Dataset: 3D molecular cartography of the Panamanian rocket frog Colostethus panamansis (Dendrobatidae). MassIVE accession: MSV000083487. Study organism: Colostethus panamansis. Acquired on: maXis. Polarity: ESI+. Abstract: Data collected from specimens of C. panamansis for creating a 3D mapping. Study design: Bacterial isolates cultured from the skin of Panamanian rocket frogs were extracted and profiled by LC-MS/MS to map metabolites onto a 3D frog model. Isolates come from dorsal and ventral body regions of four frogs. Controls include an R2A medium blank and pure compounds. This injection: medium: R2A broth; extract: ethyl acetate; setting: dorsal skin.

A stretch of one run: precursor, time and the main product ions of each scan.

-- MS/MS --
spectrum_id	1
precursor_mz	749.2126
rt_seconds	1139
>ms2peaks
97.099=353  111.048=363  125.062=332  239.161=332  240.064=342
269.219=319  341.050=292  360.961=295  402.280=288  416.075=356
546.299=353  613.268=359  659.272=1000  703.259=590

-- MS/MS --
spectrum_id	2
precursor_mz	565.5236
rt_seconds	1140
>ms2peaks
237.119=64  277.141=61  281.300=189  282.280=983  283.282=256
299.308=216  309.332=270  310.307=1000  311.308=81  313.259=62
323.209=58  327.339=245  436.452=59  563.388=73

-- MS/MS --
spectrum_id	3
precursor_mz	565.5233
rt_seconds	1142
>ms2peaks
118.091=59  281.292=84  282.278=616  283.272=118  299.201=59
299.304=120  309.324=96  310.308=1000  311.313=323  327.341=113
402.230=56  475.189=64  477.213=127  507.266=58

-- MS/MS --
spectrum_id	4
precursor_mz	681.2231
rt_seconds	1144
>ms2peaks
103.126=248  127.069=197  265.145=215  269.129=203  291.190=201
321.228=250  451.201=273  481.266=215  495.262=219  589.167=197
589.269=197  591.284=1000  593.286=264  635.273=264

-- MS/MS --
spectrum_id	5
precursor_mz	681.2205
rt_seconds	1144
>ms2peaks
173.078=213  233.149=166  327.104=160  367.199=235  369.184=185
404.201=169  439.216=197  495.260=304  545.270=302  591.272=1000
592.247=172  592.290=257  635.282=660  679.063=163

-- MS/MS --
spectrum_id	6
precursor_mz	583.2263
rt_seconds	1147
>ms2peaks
115.077=639  137.100=532  140.970=557  166.077=551  199.964=544
280.163=766  355.162=544  379.174=525  464.999=544  537.267=1000
558.026=931  564.538=513  581.277=538  581.349=886

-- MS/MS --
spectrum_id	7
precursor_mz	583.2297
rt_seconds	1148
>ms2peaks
107.087=403  123.079=394  161.057=441  201.112=382  221.144=517
241.113=487  297.260=479  341.132=576  393.962=445  441.272=394
494.003=403  537.279=555  558.014=1000  581.299=403

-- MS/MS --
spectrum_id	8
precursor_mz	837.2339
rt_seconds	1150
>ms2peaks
95.037=704  123.035=717  137.133=809  215.062=743  239.084=664
266.172=1000  275.125=605  321.024=592  393.194=592  511.278=585
747.291=914  749.298=829  802.333=677  833.336=750

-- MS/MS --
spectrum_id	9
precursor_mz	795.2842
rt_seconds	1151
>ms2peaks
124.088=287  135.120=317  136.080=311  151.068=317  221.119=290
221.145=323  251.074=302  265.864=314  272.055=317  632.069=293
659.363=341  705.347=1000  706.339=417  759.381=347

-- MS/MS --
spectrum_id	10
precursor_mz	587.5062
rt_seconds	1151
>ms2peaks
122.106=782  137.054=982  147.114=854  153.049=809  189.109=954
225.168=882  233.159=791  291.086=791  309.160=882  311.281=927
316.140=927  425.257=809  469.204=782  471.240=1000

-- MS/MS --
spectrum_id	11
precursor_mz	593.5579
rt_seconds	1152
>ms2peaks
111.004=79  127.094=82  135.079=71  173.092=76  180.108=75
196.068=80  235.129=84  309.324=195  310.308=1000  311.312=138
327.142=73  327.338=333  328.338=106  336.305=82

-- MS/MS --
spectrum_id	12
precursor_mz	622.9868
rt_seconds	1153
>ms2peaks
269.937=49  289.941=66  331.953=101  351.959=77  393.969=209
413.975=155  415.971=132  455.990=159  457.985=80  475.992=246
477.989=396  540.007=1000  541.007=146  558.017=338

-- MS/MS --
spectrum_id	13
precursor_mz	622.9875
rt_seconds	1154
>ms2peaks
289.942=82  331.951=129  333.949=59  351.961=84  393.972=211
413.975=171  415.973=140  455.987=223  457.981=64  475.994=197
477.988=333  540.005=1000  541.011=130  558.014=384

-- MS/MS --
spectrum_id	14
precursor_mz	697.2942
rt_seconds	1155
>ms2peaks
121.060=794  137.055=916  169.048=632  193.150=819  194.162=709
198.988=606  229.077=574  253.140=671  281.109=787  281.286=632
321.241=755  381.215=626  466.469=600  467.459=1000

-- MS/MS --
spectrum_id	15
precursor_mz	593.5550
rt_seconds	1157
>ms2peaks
171.170=48  173.093=54  233.193=53  282.287=49  302.153=50
309.320=212  310.310=1000  310.356=61  311.313=159  319.278=53
327.338=338  328.331=50  337.185=58  560.337=50

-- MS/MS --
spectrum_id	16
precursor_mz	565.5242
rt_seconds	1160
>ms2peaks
127.031=37  197.057=37  224.106=43  281.293=173  282.278=881
283.282=132  299.305=207  300.305=75  301.312=37  309.322=102
310.310=1000  311.312=209  327.333=245  563.385=37

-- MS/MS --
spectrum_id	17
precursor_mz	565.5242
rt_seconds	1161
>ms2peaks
207.093=37  281.296=57  282.279=871  283.279=198  284.282=54
299.306=141  300.305=56  301.308=34  309.323=125  310.310=1000
311.315=243  327.340=144

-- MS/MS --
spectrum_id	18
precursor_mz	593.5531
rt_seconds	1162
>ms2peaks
168.043=44  173.113=40  248.992=38  253.106=40  282.282=93
309.329=153  310.309=1000  311.309=160  327.337=224  328.342=47
338.338=51  387.246=39  499.265=38  590.519=39

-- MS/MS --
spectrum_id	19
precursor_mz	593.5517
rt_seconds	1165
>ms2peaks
163.148=36  293.099=34  309.328=92  310.309=1000  311.310=162
327.335=206  328.331=56  338.333=45  371.170=37  380.208=36
518.281=40  545.293=54  555.291=38  591.281=76

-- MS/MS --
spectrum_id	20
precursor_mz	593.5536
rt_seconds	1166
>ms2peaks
279.125=39  282.276=38  309.324=143  310.311=1000  311.315=120
327.333=152  328.335=55  381.290=35  591.280=72

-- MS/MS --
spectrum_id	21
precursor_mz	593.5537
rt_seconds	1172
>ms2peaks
180.124=40  282.274=45  285.143=40  309.323=207  310.310=1000
311.315=321  312.314=57  327.336=170  349.168=44  499.238=40
533.385=44  547.291=43  557.414=40  591.486=47

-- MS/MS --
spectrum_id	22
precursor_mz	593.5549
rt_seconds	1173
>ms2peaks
177.057=46  215.134=55  263.200=45  265.054=42  309.323=206
310.310=1000  311.286=40  311.314=265  327.332=177  328.346=47
331.233=45  346.960=39  465.256=47  553.478=44

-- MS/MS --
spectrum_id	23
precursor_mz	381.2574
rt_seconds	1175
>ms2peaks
126.092=261  180.101=150  209.075=195  224.084=103  225.160=153
234.113=295  236.123=265  263.174=242  279.168=218  291.171=839
292.175=253  311.145=128  336.226=1000  379.237=115

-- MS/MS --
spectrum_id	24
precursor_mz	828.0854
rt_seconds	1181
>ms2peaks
115.077=608  115.087=834  123.118=646  173.079=508  185.086=1000
215.095=652  227.100=508  269.138=751  330.188=779  414.288=602
475.402=575  555.002=652  556.013=657  825.380=541

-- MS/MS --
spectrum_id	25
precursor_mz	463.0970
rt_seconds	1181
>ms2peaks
127.085=85  211.025=221  223.061=335  225.042=711  227.023=156
253.140=93  281.053=201  285.013=144  299.059=1000  300.061=210
355.069=133  356.077=117  418.183=102  419.212=79

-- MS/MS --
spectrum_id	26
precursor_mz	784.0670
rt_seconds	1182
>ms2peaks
116.952=345  141.054=355  156.073=398  169.088=333  187.095=292
188.068=448  214.116=240  229.103=300  286.161=1000  293.122=240
335.213=260  430.007=270  552.481=238  554.013=255

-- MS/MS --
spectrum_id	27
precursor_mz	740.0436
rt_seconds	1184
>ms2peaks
123.043=501  125.060=309  138.091=475  149.089=309  185.079=662
202.084=326  237.105=368  239.077=341  242.132=1000  564.024=309
598.282=335  737.433=347  737.490=332  738.368=338

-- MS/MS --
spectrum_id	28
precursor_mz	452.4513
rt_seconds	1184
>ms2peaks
101.069=537  124.085=537  136.086=484  164.082=404  165.131=659
181.082=425  200.202=479  213.186=404  228.228=1000  256.261=510
269.264=447  316.194=558  415.325=532  417.251=622

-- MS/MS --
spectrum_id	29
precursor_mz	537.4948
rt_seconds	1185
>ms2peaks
109.106=49  123.042=51  123.093=51  267.037=49  281.296=244
282.276=1000  283.030=129  283.282=145  284.306=66  299.303=195
309.325=51  310.308=90  461.277=48  535.272=47

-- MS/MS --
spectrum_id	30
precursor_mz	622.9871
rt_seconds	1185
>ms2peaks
269.937=65  331.953=111  351.959=92  352.946=79  353.958=103
393.972=227  413.973=104  415.975=146  455.990=211  475.996=211
477.988=416  540.006=1000  541.007=85  558.014=310

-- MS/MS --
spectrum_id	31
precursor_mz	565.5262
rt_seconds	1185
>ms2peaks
279.184=37  281.293=165  282.278=963  283.282=199  284.290=43
297.132=41  299.304=203  309.321=198  310.310=1000  311.312=190
312.312=47  327.338=219  328.340=103  563.372=51

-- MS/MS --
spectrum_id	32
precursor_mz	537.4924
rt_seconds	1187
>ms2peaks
237.976=32  267.126=32  281.294=160  282.278=1000  283.280=164
284.027=38  284.978=33  285.048=86  286.298=33  299.303=134
311.312=36  383.084=33  461.264=41  535.335=37

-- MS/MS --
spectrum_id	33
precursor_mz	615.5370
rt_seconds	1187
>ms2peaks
123.041=1000  140.079=449  167.065=482  192.070=546  198.185=518
210.182=491  211.100=477  223.126=449  293.144=491  295.069=495
344.981=486  487.410=449  559.513=578  613.527=445

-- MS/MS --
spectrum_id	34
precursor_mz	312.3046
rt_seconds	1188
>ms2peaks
121.104=658  129.067=634  153.103=691  179.078=642  184.959=626
195.056=667  197.097=789  212.128=764  215.129=716  217.127=837
237.120=1000  256.225=626  266.136=634  271.203=650

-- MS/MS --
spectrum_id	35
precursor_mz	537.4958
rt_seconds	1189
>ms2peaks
123.080=97  221.147=59  237.108=93  273.146=60  278.292=57
281.292=266  282.280=1000  283.032=107  283.278=442  284.030=78
284.288=56  299.305=104  343.180=66  461.275=71

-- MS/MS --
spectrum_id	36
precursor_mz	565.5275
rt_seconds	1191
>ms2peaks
280.260=30  281.293=144  282.279=1000  283.281=174  299.304=195
300.303=35  305.706=34  309.325=217  310.311=591  311.314=238
327.336=210  328.336=85  563.374=36

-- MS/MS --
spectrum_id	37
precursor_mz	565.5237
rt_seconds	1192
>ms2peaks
123.043=33  149.130=37  281.295=62  282.278=1000  283.282=136
299.304=207  300.310=31  309.326=180  310.310=600  311.311=202
312.307=35  327.340=115  328.337=139

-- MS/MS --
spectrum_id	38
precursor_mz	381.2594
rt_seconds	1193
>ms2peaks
112.078=197  126.092=212  178.126=145  193.084=234  234.110=544
263.139=158  265.154=135  279.170=247  291.169=669  292.170=159
322.215=163  336.228=1000  337.227=193  379.197=131

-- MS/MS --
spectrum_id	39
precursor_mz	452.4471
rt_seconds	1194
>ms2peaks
101.059=429  123.041=411  145.103=480  149.022=452  213.012=475
228.227=562  277.133=416  321.165=575  358.313=603  360.313=813
393.269=448  425.189=416  433.219=557  450.342=1000

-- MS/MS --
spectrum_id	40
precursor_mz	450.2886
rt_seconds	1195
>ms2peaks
114.092=383  200.199=407  205.084=502  228.234=461  255.114=448
265.024=425  319.191=594  326.047=507  333.170=475  360.323=950
405.294=635  405.321=694  421.045=407  447.293=1000

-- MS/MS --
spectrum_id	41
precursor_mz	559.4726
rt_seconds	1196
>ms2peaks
98.037=1000  101.070=722  159.112=809  211.058=731  215.089=939
259.157=835  286.960=809  293.173=826  300.063=983  333.287=731
358.070=774  375.203=826  499.291=731  557.452=739

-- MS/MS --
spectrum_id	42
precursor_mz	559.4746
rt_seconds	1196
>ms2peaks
137.030=857  153.106=765  181.092=815  201.053=723  233.090=765
251.176=706  253.139=866  277.217=748  281.103=1000  349.936=815
355.105=840  357.061=807  517.281=790  522.360=933

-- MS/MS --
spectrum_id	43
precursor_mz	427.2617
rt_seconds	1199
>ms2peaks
149.136=77  156.136=78  179.063=110  204.035=91  237.111=83
239.089=160  265.147=91  298.166=390  367.204=76  382.194=133
409.277=215  424.450=316  425.285=1000  425.448=155

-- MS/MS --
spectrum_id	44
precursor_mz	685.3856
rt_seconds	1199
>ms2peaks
131.008=898  146.017=935  158.963=917  165.053=889  176.035=982
225.073=926  279.120=898  331.207=1000  355.208=880  367.171=945
415.059=963  553.318=1000  559.120=898  683.047=972

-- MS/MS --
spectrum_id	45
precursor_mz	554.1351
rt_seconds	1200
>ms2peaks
223.063=1000  224.068=175  225.044=750  281.054=168  285.010=583
286.009=160  299.060=842  300.059=176  301.059=162  303.018=185
355.070=849  356.064=370  357.075=195  551.632=174

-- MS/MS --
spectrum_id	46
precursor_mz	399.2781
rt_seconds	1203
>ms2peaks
194.090=659  203.023=436  206.888=728  229.153=622  267.119=431
283.263=654  291.167=830  292.176=495  296.290=457  313.145=431
319.212=431  325.199=436  336.232=1000  382.251=436

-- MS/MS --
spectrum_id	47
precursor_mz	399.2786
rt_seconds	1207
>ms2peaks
112.072=636  164.996=585  181.081=624  193.087=546  199.072=585
202.996=662  233.026=611  243.071=773  255.126=747  283.069=701
291.174=558  311.299=948  325.171=597  336.231=1000

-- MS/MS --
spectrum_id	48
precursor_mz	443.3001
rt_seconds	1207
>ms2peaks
131.007=480  132.988=423  138.026=449  164.996=489  176.066=418
181.126=564  237.110=462  251.030=766  312.180=1000  313.178=647
335.224=497  373.232=423  384.108=467  396.243=568

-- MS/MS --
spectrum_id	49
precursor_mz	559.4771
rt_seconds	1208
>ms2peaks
158.962=972  161.015=186  186.983=142  193.125=163  209.082=133
216.922=1000  218.919=314  223.098=162  226.949=747  237.114=173
358.984=134  377.252=162  387.125=142  557.363=192

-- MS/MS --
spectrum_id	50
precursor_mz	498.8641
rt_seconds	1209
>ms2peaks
118.967=52  122.985=69  123.041=130  158.963=678  217.046=50
226.951=1000  227.034=72  227.952=74  251.044=79  311.144=53
451.263=141  452.262=49  497.261=50  497.354=60

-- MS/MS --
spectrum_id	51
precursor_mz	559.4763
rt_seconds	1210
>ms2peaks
119.084=85  158.963=814  162.046=80  196.067=90  216.924=642
218.918=296  223.004=81  226.952=1000  245.014=80  287.158=134
377.233=122  429.371=75  556.391=189  557.494=151

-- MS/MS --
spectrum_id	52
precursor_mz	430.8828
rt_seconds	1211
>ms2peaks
105.070=63  108.939=69  120.989=50  125.077=67  137.072=63
158.964=1000  167.056=58  226.952=534  250.178=53  338.338=53
340.368=67  384.232=63  428.307=127  429.294=99

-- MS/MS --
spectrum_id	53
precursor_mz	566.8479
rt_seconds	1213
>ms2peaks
158.962=527  226.950=1000  227.960=40  281.294=164  282.278=610
283.287=89  299.306=146  300.307=33  309.328=129  310.309=704
311.310=143  312.312=30  327.336=104  362.930=30

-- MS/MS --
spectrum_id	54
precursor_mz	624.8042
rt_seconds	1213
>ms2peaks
158.963=81  216.921=211  226.950=321  393.972=52  477.990=79
540.008=103  558.015=31  622.031=1000  623.033=182

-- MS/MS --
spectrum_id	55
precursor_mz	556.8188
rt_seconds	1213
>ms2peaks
123.041=60  136.114=50  158.963=570  179.112=52  216.925=537
217.003=49  218.920=93  226.951=1000  257.184=44  295.160=59
501.455=64  553.435=52  554.370=576  554.870=327

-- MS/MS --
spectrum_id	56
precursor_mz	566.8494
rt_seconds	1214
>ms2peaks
158.963=695  159.975=31  161.016=36  226.950=1000  227.956=55
281.290=74  282.277=554  283.276=124  299.300=106  309.324=51
310.310=521  311.314=162  327.338=150

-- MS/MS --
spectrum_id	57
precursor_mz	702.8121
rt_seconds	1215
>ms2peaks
158.964=126  226.950=1000  294.938=68  362.924=141  430.915=41

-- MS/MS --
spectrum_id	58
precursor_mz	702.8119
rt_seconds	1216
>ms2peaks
158.962=174  226.951=1000  228.954=31  362.924=135  430.912=59

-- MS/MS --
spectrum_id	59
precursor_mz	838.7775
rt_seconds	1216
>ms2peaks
158.965=77  226.951=1000  294.939=136  362.926=456  363.930=44
420.882=36  430.911=407  498.898=36  566.885=32

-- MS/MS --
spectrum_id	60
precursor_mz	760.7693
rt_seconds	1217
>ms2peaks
158.963=217  200.952=69  216.921=491  218.919=191  226.950=1000
282.971=58  284.903=59  286.907=45  294.936=144  352.895=238
354.897=91  362.922=86  420.886=221  559.529=50

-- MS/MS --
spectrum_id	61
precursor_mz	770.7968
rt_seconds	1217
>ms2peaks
158.965=123  216.919=31  226.951=1000  227.955=38  294.935=39
362.925=247  430.915=162

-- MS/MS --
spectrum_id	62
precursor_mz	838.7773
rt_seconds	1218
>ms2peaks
158.964=97  216.919=65  226.950=1000  227.952=41  294.935=79
362.926=457  430.911=379  431.907=40  498.902=61  566.888=30

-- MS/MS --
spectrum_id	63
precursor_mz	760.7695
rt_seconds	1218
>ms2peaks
158.966=83  200.952=41  216.924=344  218.918=69  226.950=1000
251.026=38  294.945=37  352.895=238  354.900=70  362.926=62
420.889=184  430.910=57  556.870=54  758.443=32

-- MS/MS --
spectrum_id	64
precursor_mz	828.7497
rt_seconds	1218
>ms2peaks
158.964=104  216.922=316  218.920=120  226.949=1000  251.117=46
294.937=53  352.897=253  353.891=47  354.897=141  362.926=243
420.885=316  422.872=53  430.909=190  488.889=59

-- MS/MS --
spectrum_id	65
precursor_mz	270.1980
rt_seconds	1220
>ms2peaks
98.059=109  126.092=138  140.105=170  141.100=78  167.118=189
168.102=288  169.105=65  207.148=362  224.131=78  225.159=1000
226.145=149  226.160=183  227.137=57  230.137=111

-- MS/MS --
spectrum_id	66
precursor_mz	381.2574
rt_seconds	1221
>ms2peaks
112.075=219  126.089=193  178.082=148  180.100=218  206.118=128
225.162=214  234.112=602  236.121=128  263.136=120  279.171=162
291.168=764  292.173=156  336.226=1000  337.229=245

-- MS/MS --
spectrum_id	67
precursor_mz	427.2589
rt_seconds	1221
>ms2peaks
107.083=66  113.107=72  125.107=73  135.078=61  158.962=107
167.109=60  270.167=143  280.158=78  298.165=1000  325.216=59
382.233=482  382.277=63  383.237=82  409.281=151

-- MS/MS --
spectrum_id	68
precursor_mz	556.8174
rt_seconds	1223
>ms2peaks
121.061=83  131.006=81  158.963=1000  169.149=80  216.921=776
218.913=148  226.948=747  249.126=93  250.023=83  253.133=86
285.007=92  355.061=120  428.274=76  501.461=75

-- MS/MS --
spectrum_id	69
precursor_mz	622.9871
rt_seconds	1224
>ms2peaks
158.966=116  216.921=257  226.953=267  309.952=201  331.948=125
393.966=288  413.976=119  415.975=144  455.991=190  475.994=366
477.992=373  540.005=1000  541.005=207  558.016=486

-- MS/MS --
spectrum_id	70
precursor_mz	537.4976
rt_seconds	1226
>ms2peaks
140.070=51  254.253=51  267.031=32  280.890=32  281.292=94
282.278=1000  283.284=303  299.308=131  461.283=39

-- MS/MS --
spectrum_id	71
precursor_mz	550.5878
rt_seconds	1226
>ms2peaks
95.050=457  163.084=355  164.992=581  165.162=528  193.017=351
198.861=373  229.048=479  243.119=408  282.281=536  283.285=370
296.292=1000  377.245=377  470.259=373  513.307=377

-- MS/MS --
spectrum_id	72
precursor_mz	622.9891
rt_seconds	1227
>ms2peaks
269.939=83  287.948=81  331.955=121  351.958=90  393.973=230
413.979=134  415.974=138  455.990=210  475.991=190  477.988=487
478.992=82  540.005=1000  541.003=127  558.019=283

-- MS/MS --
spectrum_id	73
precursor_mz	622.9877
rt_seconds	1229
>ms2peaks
269.935=76  331.956=74  349.964=68  393.969=323  413.976=139
415.972=134  455.991=171  457.987=87  475.990=249  477.989=390
478.984=78  540.006=1000  541.002=116  558.018=317

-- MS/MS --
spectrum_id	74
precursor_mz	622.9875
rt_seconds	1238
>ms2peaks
289.941=64  291.938=56  331.951=119  351.962=89  393.968=240
413.979=175  415.971=136  455.988=217  457.983=78  475.995=243
477.990=362  540.005=1000  541.007=144  558.017=330

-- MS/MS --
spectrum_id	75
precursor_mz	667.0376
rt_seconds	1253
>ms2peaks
145.057=39  287.941=33  393.968=32  499.665=40  540.005=118
541.705=30  558.742=30  566.670=31  622.028=1000  622.124=39
623.029=158

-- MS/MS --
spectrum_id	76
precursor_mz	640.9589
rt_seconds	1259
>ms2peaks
195.027=373  231.882=403  328.998=439  394.794=439  441.787=413
469.108=398  495.805=449  505.059=403  507.408=515  523.356=393
536.920=469  583.858=505  585.743=403  602.015=1000
